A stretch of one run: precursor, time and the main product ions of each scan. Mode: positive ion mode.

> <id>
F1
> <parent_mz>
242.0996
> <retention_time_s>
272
40.9615[17%]
58.0354[17%]
85.0275[67%]
86.0320[100%]
98.9702[17%]
112.0321[34%]
153.0534[67%]
171.0603[17%]
194.0725[17%]
224.0887[50%]

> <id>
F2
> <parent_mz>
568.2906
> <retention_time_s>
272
184.0702[2%]
243.1159[2%]
271.1065[5%]
271.1227[5%]
271.1365[2%]
281.1563[2%]
288.1382[5%]
420.2121[5%]
423.1959[2%]
434.1701[2%]
451.1904[2%]
451.2232[2%]
469.2073[5%]
469.2226[5%]
469.2530[2%]
479.2105[2%]
495.0430[2%]
551.2564[2%]
551.2795[2%]
568.2950[100%]

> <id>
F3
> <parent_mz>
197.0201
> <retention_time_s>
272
151.1159[100%]

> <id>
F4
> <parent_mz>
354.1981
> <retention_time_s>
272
137.0690[100%]
139.0569[4%]
218.1419[4%]

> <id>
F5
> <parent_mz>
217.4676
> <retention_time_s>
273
60.0784[9%]
83.0462[9%]
85.0287[100%]

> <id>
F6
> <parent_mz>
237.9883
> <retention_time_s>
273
59.0492[33%]
89.0333[33%]
94.9274[67%]
103.0886[33%]
104.0467[33%]
120.0999[100%]
121.1091[67%]
137.0639[33%]
137.0738[33%]
147.0598[33%]
175.0549[33%]
177.0574[33%]
178.0780[67%]
194.0684[67%]
220.0887[67%]

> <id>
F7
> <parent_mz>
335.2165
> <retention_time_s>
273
60.0806[15%]
60.0849[5%]
85.0313[71%]
112.8963[10%]
144.1079[10%]
159.0618[24%]
218.1396[100%]

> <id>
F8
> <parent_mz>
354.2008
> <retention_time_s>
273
137.0705[100%]

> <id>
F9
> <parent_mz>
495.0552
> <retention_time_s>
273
136.9422[7%]
193.9568[20%]
193.9725[13%]
209.9881[7%]
218.1417[13%]
225.9624[20%]
225.9772[7%]
238.0005[90%]
296.0318[100%]
339.0183[7%]
432.9789[7%]

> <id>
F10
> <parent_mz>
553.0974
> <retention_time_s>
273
102.0937[4%]
112.8933[4%]
165.9619[9%]
209.9942[4%]
225.9730[9%]
225.9814[4%]
237.9832[13%]
238.0005[4%]
280.0661[9%]
296.0246[100%]
331.9993[4%]
455.0187[4%]
479.0901[4%]
480.1088[4%]
480.1426[4%]

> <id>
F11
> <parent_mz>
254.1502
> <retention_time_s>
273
137.0689[100%]

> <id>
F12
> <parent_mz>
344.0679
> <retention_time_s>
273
40.9597[100%]
89.0546[100%]
98.9785[100%]
120.9607[100%]
161.9959[100%]
172.0191[100%]
207.0903[100%]
242.1001[100%]
257.1085[100%]
263.1461[100%]
269.0693[100%]
286.0879[100%]
303.1166[100%]
327.0735[100%]
344.0642[100%]

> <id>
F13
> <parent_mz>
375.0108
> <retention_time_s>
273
156.0369[40%]
156.0527[20%]
158.0391[100%]
206.0341[20%]
222.0150[20%]
244.0763[20%]
258.0625[20%]
284.0096[20%]
375.0133[20%]

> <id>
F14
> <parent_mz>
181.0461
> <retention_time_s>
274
54.9828[12%]
98.9744[100%]

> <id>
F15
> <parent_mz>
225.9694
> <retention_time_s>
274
54.9860[50%]
102.9617[50%]
110.0671[100%]

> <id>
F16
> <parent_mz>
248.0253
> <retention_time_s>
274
81.9931[42%]
86.9625[28%]
93.9974[28%]
98.9716[28%]
100.9752[14%]
112.0068[14%]
115.9871[14%]
119.0781[14%]
139.9814[42%]
142.0004[100%]
144.0068[28%]
144.0220[14%]
187.9954[14%]
189.0566[14%]

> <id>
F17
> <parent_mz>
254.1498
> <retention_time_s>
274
137.0690[100%]
195.1075[4%]

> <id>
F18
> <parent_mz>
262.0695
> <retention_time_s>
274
40.9606[100%]
218.0568[5%]

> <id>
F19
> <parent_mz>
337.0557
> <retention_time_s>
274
79.9799[7%]
81.9919[11%]
82.0033[7%]
86.9586[7%]
94.0042[7%]
115.9840[15%]
120.0969[7%]
141.9970[19%]
144.0119[39%]
162.0247[7%]
188.0051[100%]
218.1502[7%]
244.0326[7%]
292.0441[7%]

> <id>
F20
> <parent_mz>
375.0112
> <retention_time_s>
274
156.0529[100%]
206.0362[100%]

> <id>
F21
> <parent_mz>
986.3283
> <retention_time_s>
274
866.0486[4%]
983.2496[4%]
986.3188[100%]

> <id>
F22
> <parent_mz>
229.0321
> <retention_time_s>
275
56.9645[4%]
70.0668[100%]
79.9799[4%]
81.9919[9%]
86.1024[4%]
86.9560[13%]
93.9906[4%]
100.9653[4%]
102.0909[4%]
116.0673[4%]
139.9798[4%]
141.9937[9%]
142.0054[4%]
144.0203[9%]

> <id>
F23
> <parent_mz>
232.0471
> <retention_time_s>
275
82.9963[14%]
85.0287[36%]
112.0247[7%]
133.0841[29%]
139.0221[10%]
146.0596[14%]
160.0649[14%]
160.0720[17%]
161.0852[100%]
184.0321[7%]

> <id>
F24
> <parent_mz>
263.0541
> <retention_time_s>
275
40.9606[100%]
86.0946[75%]
120.1031[25%]
126.0532[25%]
132.1003[50%]
132.1068[25%]
204.0944[100%]
219.0748[25%]
221.1136[50%]
246.1004[25%]
246.1225[50%]

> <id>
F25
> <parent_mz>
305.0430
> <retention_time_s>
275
112.0038[100%]
118.0880[25%]
144.0051[25%]
155.9914[50%]

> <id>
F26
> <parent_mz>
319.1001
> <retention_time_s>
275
96.9134[25%]
115.9795[25%]
141.9937[50%]
144.0102[50%]
170.0418[25%]
188.0012[100%]

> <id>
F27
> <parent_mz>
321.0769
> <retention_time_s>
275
56.0476[33%]
61.0089[33%]
104.0511[33%]
104.1027[33%]
112.8890[33%]
128.0362[67%]
172.0303[100%]
228.0565[33%]
256.0440[33%]

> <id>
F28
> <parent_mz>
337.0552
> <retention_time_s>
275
81.9931[12%]
115.9810[8%]
120.0984[8%]
141.9970[20%]
144.0220[48%]
188.0012[100%]
218.1481[12%]

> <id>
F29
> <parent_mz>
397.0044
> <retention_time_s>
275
114.8879[13%]
187.9993[40%]
210.0045[66%]
225.9499[13%]
225.9774[53%]
279.0349[13%]
289.0453[13%]
296.0272[40%]
324.0363[13%]
324.0641[100%]
324.0793[40%]
337.0292[13%]
337.0576[27%]
337.0679[13%]

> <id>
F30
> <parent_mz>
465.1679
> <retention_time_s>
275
209.9964[12%]
226.0534[6%]
243.9931[6%]
244.0787[100%]

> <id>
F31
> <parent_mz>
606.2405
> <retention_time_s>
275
457.0927[100%]
530.0648[100%]

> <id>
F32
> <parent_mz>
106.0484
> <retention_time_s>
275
44.0485[100%]
63.0040[100%]
63.0107[100%]

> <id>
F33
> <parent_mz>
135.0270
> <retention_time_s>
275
44.9804[50%]
45.9849[50%]
46.9755[100%]
60.9903[50%]
63.0085[100%]
89.0215[100%]
89.0268[50%]

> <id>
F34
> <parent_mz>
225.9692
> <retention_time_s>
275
68.0479[50%]
102.0072[50%]
102.9661[50%]
110.0701[100%]

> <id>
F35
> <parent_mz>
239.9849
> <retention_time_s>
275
40.9579[40%]
85.0418[20%]
97.0463[20%]
98.9717[20%]
108.0508[20%]
120.0462[20%]
125.0377[20%]
127.0634[60%]
136.0477[20%]
138.0794[20%]
152.0537[20%]
165.0654[100%]
166.0599[40%]
168.0778[40%]
168.0942[80%]
179.0735[60%]
180.0790[40%]
180.0922[20%]
195.0723[40%]
196.0824[40%]

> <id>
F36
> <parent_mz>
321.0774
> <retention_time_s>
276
98.9172[33%]
104.0512[100%]
104.1057[33%]
128.0347[67%]
157.0763[33%]
172.0230[67%]
182.0209[33%]
199.0689[33%]
199.0828[33%]
228.0652[67%]
244.0504[33%]
273.0676[67%]
275.0566[33%]
304.0352[33%]

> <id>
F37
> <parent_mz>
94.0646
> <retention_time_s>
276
78.0291[33%]
79.0415[33%]
94.0683[100%]

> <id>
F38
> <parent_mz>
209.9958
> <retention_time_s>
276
59.0482[50%]
88.0787[100%]
118.0866[50%]
152.0434[50%]

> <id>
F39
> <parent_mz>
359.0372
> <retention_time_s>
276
119.0613[20%]
140.0630[40%]
181.9489[20%]
209.9803[20%]
223.0739[40%]
240.0888[20%]
240.1105[20%]
359.0318[40%]
359.0425[100%]

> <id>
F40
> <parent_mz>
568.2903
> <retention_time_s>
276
104.0483[1%]
209.9925[3%]
210.0128[1%]
225.9733[3%]
226.0177[1%]
243.1227[1%]
271.1182[5%]
281.1517[3%]
288.1527[5%]
288.1622[3%]
296.0298[1%]
316.1724[1%]
348.1561[1%]
379.0248[1%]
420.2123[1%]
420.2267[1%]
434.1851[4%]
451.1996[1%]
467.7720[1%]
469.1985[1%]
469.2168[3%]
469.2563[1%]
533.2469[3%]
533.2697[1%]
551.2601[1%]
566.5179[3%]
568.2886[100%]

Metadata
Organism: Homo sapiens
Instrument: ABI Sciex 6600 TripleTOF
Genotype: wild type
Strain: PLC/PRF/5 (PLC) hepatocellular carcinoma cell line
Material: Cultured cells
Sample: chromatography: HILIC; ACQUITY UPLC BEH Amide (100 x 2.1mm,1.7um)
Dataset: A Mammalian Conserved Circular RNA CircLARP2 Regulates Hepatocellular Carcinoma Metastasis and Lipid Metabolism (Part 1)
